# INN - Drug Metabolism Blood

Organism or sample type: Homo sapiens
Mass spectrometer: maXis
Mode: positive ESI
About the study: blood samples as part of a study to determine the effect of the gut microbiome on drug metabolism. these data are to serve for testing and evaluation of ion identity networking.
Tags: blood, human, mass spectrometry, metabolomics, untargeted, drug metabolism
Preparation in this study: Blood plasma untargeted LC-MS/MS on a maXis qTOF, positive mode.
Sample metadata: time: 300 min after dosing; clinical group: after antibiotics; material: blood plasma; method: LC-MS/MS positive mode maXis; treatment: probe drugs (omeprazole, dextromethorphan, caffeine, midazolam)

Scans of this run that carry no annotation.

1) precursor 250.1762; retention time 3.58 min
144.9960/5
190.9592/6
196.9064/7
250.1767/100

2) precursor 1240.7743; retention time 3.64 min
169.0950/16
288.1533/100
289.1547/19
290.1664/17
366.1347/15
400.2263/15
416.2111/15
440.2161/16
514.2705/14
574.2833/18
594.2650/15
1158.0759/16
1181.5878/16
1202.0133/15
1219.2092/15
1236.3737/15
1237.7207/20
1240.7712/60

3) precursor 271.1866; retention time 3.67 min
145.0694/9
147.1213/8
195.1380/19
256.1220/11
258.8650/9
271.1871/100

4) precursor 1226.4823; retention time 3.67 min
119.8410/48
136.0738/62
169.0929/45
207.1345/40
245.0779/46
366.1313/64
689.7867/45
760.4270/51
941.1138/56
1003.6055/48
1141.8995/39
1166.9537/40
1167.5422/48
1197.5590/50
1207.7118/47
1208.7908/56
1219.8019/67
1222.6824/71
1222.8434/43
1223.9022/96
1224.0460/59
1224.2102/93
1224.3419/100
1224.4714/67
1224.5480/41
1224.6099/45
1224.7734/47

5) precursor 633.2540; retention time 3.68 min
205.0974/6
212.0897/4
216.0882/3
225.1007/3
241.0805/3
253.1295/3
256.1119/3
267.1207/3
271.1473/6
284.1057/3
299.1384/36
300.1452/10
301.1188/4
315.1396/5
325.1167/3
327.1302/6
344.1518/4
360.0751/4
391.0256/3
399.1385/3
427.1673/7
429.1759/4
540.0836/3
551.2087/3
553.0704/3
599.0211/4
615.2444/5
633.2540/100

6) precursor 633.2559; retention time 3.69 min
198.1257/3
210.0919/3
211.1203/3
225.0982/3
236.9537/3
240.0941/3
244.0840/2
251.7196/3
255.2104/6
260.0764/3
287.1328/5
295.0947/2
297.1188/5
299.1372/50
300.1432/10
301.1165/5
302.1609/3
309.1154/3
321.1234/5
326.1429/3
327.1314/10
399.1511/3
409.1359/4
427.1416/4
429.1668/12
455.2659/3
518.5751/3
633.2545/100

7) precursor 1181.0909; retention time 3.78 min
136.0777/31
159.0759/27
169.0943/28
223.1054/22
240.1368/17
270.1421/34
288.1565/100
289.1613/19
416.2118/52
417.2151/33
469.2430/16
687.3750/19
1062.5093/17
1113.7467/20
1118.4104/16
1131.9264/17
1142.7157/23
1144.1882/17
1146.6874/17
1149.6641/22
1150.8849/24
1150.9642/41
1151.0740/20
1151.1426/24
1151.3494/23
1153.5304/20
1153.6084/21
1174.3307/18

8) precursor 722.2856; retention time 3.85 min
84.0440/12
126.1097/12
255.1103/9
287.1357/11
298.1303/13
299.1393/100
300.1396/10
326.9437/10
331.1168/16
358.2002/9
406.1488/20
406.9875/9
407.1433/8
418.0301/8
418.1496/53
419.1485/18
424.1487/9
435.1013/11
436.1518/11
508.2497/11
584.2733/9
597.3550/11
623.2448/9
626.9630/9
677.0606/14
678.8171/9
704.2830/16
705.3097/9

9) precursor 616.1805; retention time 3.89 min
165.9394/9
191.9763/14
212.9133/9
228.9107/13
268.9847/20
271.2836/10
288.9311/12
290.0001/11
292.9203/14
327.9905/13
351.9582/8
378.0053/12
413.9763/11
415.9811/9
456.0109/12
458.1616/9
477.9843/9
498.1407/10
498.1680/11
540.0037/16
556.8735/10
557.1666/16
558.0168/23
599.2537/11
601.8218/11
614.1730/13
614.2183/10
616.1781/100

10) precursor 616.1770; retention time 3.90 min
109.1008/3
140.9788/4
184.9694/2
186.9718/3
254.9205/3
266.9268/3
285.9508/3
290.9211/5
292.0621/3
309.0935/3
331.7105/3
334.2157/4
370.7813/3
416.7611/2
475.9891/4
477.9812/3
492.2571/3
496.1572/3
498.1521/8
499.1464/8
540.0042/5
555.8788/2
556.1566/3
557.1628/12
558.1685/9
559.1650/4
614.1802/5
616.1783/100

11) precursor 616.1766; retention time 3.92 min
121.8570/1
144.8790/1
186.9611/1
187.1465/1
233.1758/1
250.9094/1
264.9389/2
269.9272/2
290.9250/2
329.9534/1
379.1103/1
393.9691/2
497.1406/2
498.1462/7
499.1519/2
508.9424/2
518.2337/1
527.0538/1
539.0928/1
540.0021/3
543.1281/1
556.1681/2
557.1639/24
558.1691/5
578.9197/1
599.2637/1
614.1811/9
616.1794/100

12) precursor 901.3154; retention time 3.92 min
120.0782/5
135.0073/6
233.0900/5
274.0966/6
429.2398/5
440.8851/5
488.8616/5
522.8304/6
557.1680/16
560.9213/7
612.6929/6
614.1824/5
615.2092/5
616.0728/5
616.1735/100
617.1785/60
618.1781/18
634.1733/6
644.6557/5
685.0117/6
690.7198/5
725.3882/5
732.7758/8
773.6419/7
777.3992/6
798.0987/8
815.4438/6
838.6021/6

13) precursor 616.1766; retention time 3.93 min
184.9641/1
204.9717/1
233.0927/1
236.0088/1
247.9967/1
274.8824/1
316.0251/1
333.9532/1
376.0331/1
391.1218/1
393.9678/2
413.9732/1
449.2598/1
451.3923/1
477.9859/1
483.1163/1
493.8167/1
498.1444/6
498.9091/1
499.1543/1
555.0571/1
557.1610/20
558.0134/2
558.1619/9
559.1686/3
568.1860/1
614.1821/8
616.1770/100

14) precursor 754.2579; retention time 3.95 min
106.9675/9
121.1002/10
228.9387/8
286.1262/20
299.1414/81
354.7316/7
376.1754/13
412.8958/8
438.1110/15
450.1203/28
457.2538/8
480.2086/10
544.9667/8
566.9882/8
584.2568/100
585.2704/15
586.2731/10
587.2347/9
639.0508/8
640.3117/8
656.3660/8
656.9784/10
674.1412/9
678.1587/10
680.9375/9
737.2902/8
742.7681/10
748.2681/13

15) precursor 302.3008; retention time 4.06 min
83.0216/6
133.1008/9
194.9044/8
240.2629/8
243.0991/4
246.1044/6
257.1316/5
284.2971/16
285.2789/7
286.2071/5
299.9776/7
302.3036/100

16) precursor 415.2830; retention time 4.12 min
80.9499/55
99.1166/63
118.0733/45
119.0826/61
133.0656/58
267.2266/39
288.9346/45
296.9720/25
309.0961/46
313.2037/48
328.8912/52
330.7475/45
331.9564/27
357.2710/23
370.1930/32
413.1447/38
413.2536/100

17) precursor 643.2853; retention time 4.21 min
142.0769/12
147.1149/12
149.1325/10
161.0807/13
177.9952/14
271.2075/12
279.1912/14
283.0202/36
284.0225/14
334.1394/24
335.1604/13
337.0428/10
337.0920/9
357.0692/12
361.2699/11
383.2592/11
390.9001/13
402.2664/10
412.1527/9
437.1456/9
455.1804/12
461.2026/11
464.2190/14
473.1911/10
523.1857/12
595.2841/10
641.2924/10
643.2848/100

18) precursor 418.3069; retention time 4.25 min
174.9285/10
187.0248/11
192.1191/18
223.1699/11
246.1966/11
294.2968/10
331.9091/8
334.1622/11
337.1746/9
350.8915/5
354.1631/8
418.3047/100

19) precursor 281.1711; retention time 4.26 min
85.1012/8
90.9780/5
99.0450/6
112.9891/4
176.1392/7
191.1824/9
207.1717/8
221.1469/6
223.1310/15
244.0697/6
254.2416/8
258.0387/7
265.1416/8
279.1967/5
281.1714/100

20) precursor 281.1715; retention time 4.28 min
83.0217/8
90.9771/7
165.9347/9
184.0741/7
200.9324/7
205.1258/15
207.1248/6
223.1315/37
235.1713/8
247.1012/8
251.0957/8
265.1466/24
279.1964/4
281.1715/100

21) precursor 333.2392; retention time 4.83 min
83.0036/9
149.1384/8
241.1083/4
246.1057/12
299.1460/12
306.2902/6
311.2754/11
331.2163/10
331.2479/10
333.2430/100

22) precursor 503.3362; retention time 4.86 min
125.1100/7
145.0967/8
196.8620/9
205.1563/10
223.1611/9
225.0579/8
226.1130/9
231.9684/10
246.1582/7
265.2148/9
277.1988/8
283.1848/52
289.1770/16
331.1749/10
345.2793/7
359.2075/14
368.8184/8
387.3288/12
425.2497/9
435.9010/9
445.3342/8
461.0186/8
479.2622/8
491.4511/9
500.3449/8
501.3159/11
501.3855/12
503.3326/100

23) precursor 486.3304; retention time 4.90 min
82.9452/40
167.1137/60
183.1184/55
191.1056/53
204.9333/44
219.1426/40
221.1607/37
226.9514/79
235.2100/58
256.2640/44
273.9799/39
279.2350/45
319.2272/60
322.2288/52
337.2415/45
345.7787/42
349.2724/53
372.9723/45
386.3643/63
389.3337/55
404.9678/56
407.3550/48
424.3569/56
429.2272/52
440.1850/50
440.7856/44
447.1667/45
486.3289/100

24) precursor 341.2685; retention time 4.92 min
82.9466/7
83.0833/9
154.1016/12
181.0114/9
213.1735/8
244.8498/8
262.8571/7
269.1139/5
271.9239/5
282.2769/9
302.0556/11
314.3375/6
321.0991/4
339.1432/8
341.2681/100

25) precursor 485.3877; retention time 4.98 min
80.9458/64
121.1030/57
145.1036/45
161.1340/100
165.1195/54
182.1071/63
249.0502/73
251.1557/68
276.0941/71
291.2954/50
297.2455/52
305.2479/52
319.2407/55
331.1748/59
341.3001/52
347.2521/77
361.1955/45
367.2744/45
368.1834/52
399.2889/46
425.2055/57
428.3777/57
432.3549/55
440.3593/68
445.2655/57
447.2428/64
467.3715/73
483.2935/48

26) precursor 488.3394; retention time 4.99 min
113.0978/59
161.0188/26
171.1314/27
183.0991/27
191.9997/33
227.0606/27
238.1626/27
283.1998/26
319.2291/46
319.2657/62
341.2417/28
347.2632/30
366.2721/37
370.3317/49
377.2788/51
388.8851/27
390.3424/27
414.3470/28
431.3707/28
432.3503/41
440.8549/31
449.3588/42
454.2331/34
455.3389/37
469.3404/27
473.3593/39
485.3198/45
488.3463/100

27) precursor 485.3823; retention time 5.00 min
127.1084/29
179.1397/26
250.8948/32
259.1650/29
260.1395/28
263.2360/43
263.2707/29
277.2507/28
278.2625/35
291.2322/66
305.2410/47
306.8945/33
389.3348/41
392.9837/28
405.3330/27
413.3527/71
421.3610/28
429.2507/27
429.3341/68
431.3440/74
432.3572/35
448.3561/32
449.3662/59
451.2697/38
465.3427/40
467.3729/100
469.3283/45
483.1924/30

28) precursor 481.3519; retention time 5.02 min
139.1503/7
161.1340/6
223.1805/7
253.1610/7
261.1789/6
263.2451/6
273.2204/5
281.2482/5
287.1429/7
290.2162/7
299.2612/7
307.2697/8
332.9808/7
337.2395/6
339.2501/21
393.2256/5
401.3282/5
405.3271/7
413.3394/7
417.2291/6
464.2849/6
465.3574/6
467.3606/10
478.3009/5
478.3349/6
479.3244/15
479.3647/18
481.3512/100

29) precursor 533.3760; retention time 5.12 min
85.0996/8
161.1300/8
173.1150/8
177.1225/9
184.8872/8
189.1261/8
205.1553/9
225.0417/8
233.1559/10
308.1957/10
311.2026/11
338.2362/10
371.2654/9
375.2948/8
376.9086/8
396.1886/9
399.3233/9
403.3267/8
405.2673/8
452.2361/8
471.2611/10
474.3948/9
488.3279/10
496.6921/10
497.3091/8
515.3748/13
530.0282/9
531.3661/100

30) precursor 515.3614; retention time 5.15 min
123.0400/24
143.0905/40
187.1127/21
235.1264/27
238.1479/20
249.9143/20
259.0715/21
279.2267/20
295.0873/21
295.1395/28
337.2675/24
341.2921/21
350.2607/31
355.2509/20
362.1178/35
365.2501/22
368.2826/21
414.2662/25
437.3215/27
445.3429/27
473.2285/25
477.2779/26
495.3945/23
499.3719/42
504.0327/21
512.5056/21
513.2648/24
513.3536/100

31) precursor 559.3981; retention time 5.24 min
115.0753/10
119.0875/8
126.0265/7
137.1284/6
139.1098/7
141.0554/7
179.1509/8
194.9943/6
197.0791/6
206.8172/8
207.1768/7
213.1841/8
224.0073/8
263.1972/8
280.1209/7
281.0258/8
281.0735/8
336.2276/10
343.2203/8
361.2321/8
395.3212/8
515.3399/8
521.2203/7
525.3544/8
540.3572/7
555.4775/8
557.3756/40
559.3927/100

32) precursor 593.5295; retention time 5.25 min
118.0900/7
119.0865/5
171.0901/5
196.1008/7
245.2242/10
279.2300/12
281.0423/5
312.1861/5
321.2227/7
343.1669/6
344.3082/7
393.1838/6
407.2883/5
427.2093/6
440.0275/5
461.3514/5
483.4351/5
508.2916/6
531.3024/5
539.4404/8
556.0953/6
575.5260/52
576.5201/12
590.3815/7
590.4561/7
590.4810/8
591.4506/6
593.5358/100

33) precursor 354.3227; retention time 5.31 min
75.0278/12
77.0071/19
82.9461/9
99.0652/7
111.0617/8
113.0816/9
117.0715/10
121.0706/9
131.0867/8
138.0902/8
147.0841/16
153.1578/7
155.1790/7
217.1952/6
235.2178/10
239.2228/6
261.2163/8
265.2520/7
295.2827/15
302.2904/8
307.2698/6
313.2914/35
314.2931/12
319.2912/10
331.3034/100
332.3024/13
334.6985/6
349.3153/8

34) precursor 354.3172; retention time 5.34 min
75.0282/19
77.0072/29
95.0212/9
99.0595/7
103.0596/14
105.0381/9
111.0628/8
113.0744/9
128.0954/8
136.0863/10
144.9410/10
155.1788/11
201.0917/11
251.2796/8
257.2178/8
259.9045/7
265.1492/8
267.2508/8
295.2828/20
296.2846/7
302.3034/8
313.2916/35
314.2948/10
331.3011/100
332.3078/16
337.3147/9
349.3088/10
354.3199/43

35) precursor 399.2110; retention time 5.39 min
129.0877/7
156.1404/11
167.1060/5
183.1029/8
186.8756/20
210.0948/5
227.1809/8
269.2598/6
273.1852/5
301.8801/6
311.2970/6
355.2927/8
370.1911/5
380.3089/5
397.1880/6
397.3503/4
399.2120/100

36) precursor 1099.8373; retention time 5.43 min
135.1175/3
170.9933/3
285.1949/3
359.2141/3
470.2391/3
471.3425/5
491.3668/4
513.3494/4
560.3976/3
561.3217/5
561.4146/100
562.4194/26
563.4196/10
564.4236/6
583.3785/5
628.4229/3
629.4413/6
632.4007/3
633.4357/8
635.4305/3
635.4907/3
636.4092/4
637.4385/5
651.5008/3
652.3425/3
669.4708/3
1027.6448/3
1052.0763/3

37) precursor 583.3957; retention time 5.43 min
135.1150/6
140.0685/14
150.9080/7
169.1224/11
209.0746/7
267.2051/8
284.1271/6
285.1431/28
297.1209/9
299.1488/8
303.1464/7
305.1655/6
310.2072/7
359.0305/6
361.2213/11
386.2311/7
401.1330/6
405.3309/8
433.3195/6
438.3905/6
461.3048/7
542.2600/6
565.3049/8
565.3826/49
566.3965/24
581.3723/13
581.4474/10
583.3934/100

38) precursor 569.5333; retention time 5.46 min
83.0805/10
113.1002/12
143.0697/8
179.1041/10
242.1606/8
263.1654/9
279.2254/18
282.2762/8
283.2748/8
290.1820/8
299.2319/9
310.3222/9
311.2948/14
341.2614/10
377.3307/9
391.3601/10
407.3099/10
419.3551/12
420.3754/11
531.2930/9
549.4521/17
566.3988/9
566.4309/12
566.4646/11
566.5712/29
567.3486/12
567.4059/16
569.5358/100

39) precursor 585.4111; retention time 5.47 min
137.0907/6
149.1317/6
215.0234/7
217.0172/8
223.8814/6
229.1336/6
299.1413/29
309.1980/11
352.3349/7
361.2296/100
362.2345/28
410.1609/6
411.2971/7
450.3847/6
451.3417/6
503.2766/6
505.0098/6
505.2859/14
507.4140/6
547.3228/6
565.3773/7
566.4158/6
567.3477/8
582.5450/7
583.2576/18
583.4023/11
583.5432/7
585.4104/70

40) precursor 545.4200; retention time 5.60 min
114.0642/9
137.0954/16
155.1138/9
189.1676/16
190.1317/9
197.0154/8
226.9479/9
263.2414/8
281.2447/14
289.1880/12
299.2531/10
326.0872/8
370.3203/9
373.2725/8
375.2722/9
378.2987/15
403.3499/12
406.1120/8
485.4282/10
488.4445/10
506.4238/20
528.3991/11
529.4202/14
542.4009/21
543.3189/11
543.3524/12
543.3995/59
545.4149/100

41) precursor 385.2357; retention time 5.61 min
95.0840/43
97.0654/33
101.0711/48
134.9624/57
173.0149/29
191.1767/53
241.2478/29
250.1055/44
287.1218/27
321.3135/43
338.3391/95
344.9762/29
351.7924/45
382.3272/25
383.1277/43
383.1978/24
383.3141/100

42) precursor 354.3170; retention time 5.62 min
75.0257/6
83.0882/10
89.0471/7
99.0646/8
103.0538/10
113.0766/6
127.0939/8
128.0905/7
129.0758/19
141.1600/7
145.0753/8
147.0788/9
150.1040/10
167.1267/6
181.0442/7
182.8705/9
201.1651/5
209.1704/10
216.9309/7
281.1053/9
295.2830/26
296.2875/15
311.2740/7
313.2878/40
315.2939/8
331.3004/100
332.3090/8
354.3207/25

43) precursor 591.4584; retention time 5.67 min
95.0858/11
101.0576/11
125.0971/10
137.1313/9
141.1286/8
151.1115/8
187.1357/9
203.1267/22
279.2352/20
297.2322/11
316.2074/13
339.2466/24
375.3625/18
391.3567/16
405.3699/9
421.3620/10
435.3506/15
449.3474/11
555.4210/9
557.4505/19
559.4729/27
575.4669/29
576.4710/9
577.4816/45
588.5547/64
589.4395/32
589.5662/13
591.4589/100

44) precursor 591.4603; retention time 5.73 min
135.1152/10
139.1131/8
277.2196/7
279.2300/20
293.2449/7
295.2245/8
311.2189/7
312.2239/6
337.1703/6
339.2502/17
340.2570/7
355.0757/13
375.3597/9
389.3433/6
391.3530/14
403.3611/11
416.3773/7
435.3501/15
461.3687/7
557.4542/12
559.4738/35
560.4866/6
575.4749/17
576.4680/6
577.4810/24
588.5549/13
589.4460/16
591.4612/100

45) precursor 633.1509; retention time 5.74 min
160.1225/2
223.0628/10
224.0720/4
248.0596/3
269.0003/4
299.0635/8
301.0505/5
305.1026/2
332.1057/3
343.3831/3
355.2476/3
357.0710/8
358.0667/3
371.1044/5
372.1011/5
373.0995/6
429.0818/3
431.0920/3
446.1201/3
446.7281/2
448.1362/3
618.2962/2
630.4441/3
630.4716/3
631.3886/4
631.4436/3
631.4844/3
633.1528/100

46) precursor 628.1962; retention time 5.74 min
171.0998/10
189.0395/11
208.2464/11
223.0608/17
224.0649/18
225.0423/11
266.9980/28
267.9991/9
281.0495/14
285.0191/10
297.0812/28
299.0591/11
331.1046/38
343.1036/10
355.0703/100
356.0695/42
357.0703/25
371.1031/87
372.1000/22
373.1049/19
396.1173/11
431.0853/16
432.0818/12
445.1216/18
446.1264/24
505.1382/11
625.3792/16
626.2458/10

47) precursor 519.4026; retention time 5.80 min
90.0579/8
99.0796/4
115.0437/5
141.0940/6
153.0872/5
181.1263/5
239.1596/100
240.1635/11
241.1714/4
263.1369/5
265.2190/4
269.1473/4
282.2921/5
297.9637/5
303.2284/26
304.2338/14
305.2585/7
377.2694/9
387.2648/6
391.3629/7
405.2990/5
469.4151/9
478.4398/5
504.4333/6
505.3865/6
505.4277/8
517.3907/14
519.4003/98

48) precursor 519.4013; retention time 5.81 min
163.1467/6
175.1531/4
178.1691/3
221.1495/5
237.1451/8
239.1622/100
240.1642/11
283.2709/4
303.2323/34
304.2432/3
357.3105/4
359.2921/4
367.2969/4
389.3434/5
391.3232/5
391.3520/4
393.2875/4
467.3896/5
469.4139/6
475.4077/4
485.3515/6
487.4192/4
503.4084/14
505.1467/4
505.4186/7
516.3488/3
517.3879/7
519.4024/85

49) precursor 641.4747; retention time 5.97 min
173.9972/5
180.8796/5
239.0573/4
285.0473/4
319.2617/4
324.0029/4
344.1255/5
348.0045/4
359.2172/13
361.2301/74
362.2368/10
363.2397/6
371.0911/5
374.3222/4
378.2304/5
425.7281/5
473.3172/4
476.2477/4
507.4620/7
526.3909/4
576.2963/5
606.2115/4
609.3596/5
620.3589/4
621.5640/4
638.5004/7
639.4604/24
641.4691/100

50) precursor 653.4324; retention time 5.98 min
109.1041/6
170.9974/6
172.9760/7
186.0111/6
217.0490/9
244.1978/6
245.2314/6
281.2464/11
296.2308/5
299.2580/10
301.0903/11
337.1230/6
371.1683/14
373.1794/27
374.1920/12
375.1814/10
378.0890/5
389.1856/11
390.1792/7
391.1987/100
392.1990/22
393.1927/33
394.1910/15
414.2067/5
464.3543/6
485.2539/6
619.4395/9
653.4293/50

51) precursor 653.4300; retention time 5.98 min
161.0144/8
170.9991/9
201.0598/5
209.0824/5
213.0393/5
245.8525/6
263.2423/7
281.2470/15
323.3197/8
346.1614/5
353.1664/5
371.1787/14
373.1857/11
374.1889/5
375.1880/9
375.3208/5
376.1808/10
389.1799/27
390.1872/5
391.2001/100
392.1982/43
393.1948/55
468.2672/5
619.4381/14
621.4529/11
650.4693/5
651.4208/6
653.4272/80
